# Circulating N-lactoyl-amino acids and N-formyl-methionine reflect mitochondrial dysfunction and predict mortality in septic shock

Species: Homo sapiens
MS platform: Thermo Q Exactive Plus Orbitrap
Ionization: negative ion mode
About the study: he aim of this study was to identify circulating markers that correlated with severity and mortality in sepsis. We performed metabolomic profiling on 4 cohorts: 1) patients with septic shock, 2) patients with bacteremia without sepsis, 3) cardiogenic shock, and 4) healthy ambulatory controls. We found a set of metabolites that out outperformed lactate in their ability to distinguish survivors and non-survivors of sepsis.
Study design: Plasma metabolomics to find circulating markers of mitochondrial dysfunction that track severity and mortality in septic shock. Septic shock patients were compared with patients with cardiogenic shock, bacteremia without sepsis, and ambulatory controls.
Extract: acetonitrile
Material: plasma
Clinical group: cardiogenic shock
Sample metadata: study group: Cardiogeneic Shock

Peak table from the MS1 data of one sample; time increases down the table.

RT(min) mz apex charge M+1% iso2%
3.09 135.012 5.8e4 - - -
3.09 266.028 5.6e4 - - -
3.09 390.147 5.0e4 - - -
3.09 380.085 4.5e4 - - -
3.11 236.010 8.0e5 - - -
3.11 238.007 2.4e5 - - -
3.11 159.103 1.9e5 - - -
3.11 221.067 1.8e5 - - -
3.11 344.208 1.3e5 - - -
3.11 192.990 1.2e5 - - -
3.11 284.187 7.6e4 - - -
3.11 240.197 7.1e4 - - -
3.11 245.130 4.8e4 - - -
3.11 300.218 4.5e4 - - -
3.11 120.057 4.5e4 - - -
3.13 306.058 3.7e5 1 11 -
3.13 435.089 3.2e5 - - -
3.13 239.009 3.1e5 - - -
3.13 241.006 7.7e4 - - -
3.13 460.103 6.2e4 - - -
3.13 135.056 4.6e4 - - -
3.13 127.004 4.4e4 - - -
3.15 186.056 3.8e5 - - -
3.15 303.083 2.0e5 - - -
3.15 195.811 1.9e5 - - -
3.15 125.900 1.3e5 - - -
3.15 119.947 1.1e5 - - -
3.15 273.992 1.1e5 - - -
3.15 320.066 5.8e4 - - -
3.17 111.020 1.0e6 1 5 -
3.17 425.120 4.1e5 1 19 -
3.17 581.241 3.9e5 1 40 -
3.17 201.027 3.4e5 - - -
3.17 197.808 2.7e5 - - -
3.17 195.087 2.3e5 - - -
3.17 92.026 2.0e5 - - -
3.17 142.066 1.8e5 - - -
3.17 213.017 1.8e5 - - -
3.17 356.140 1.7e5 - - -
3.17 199.805 1.5e5 - - -
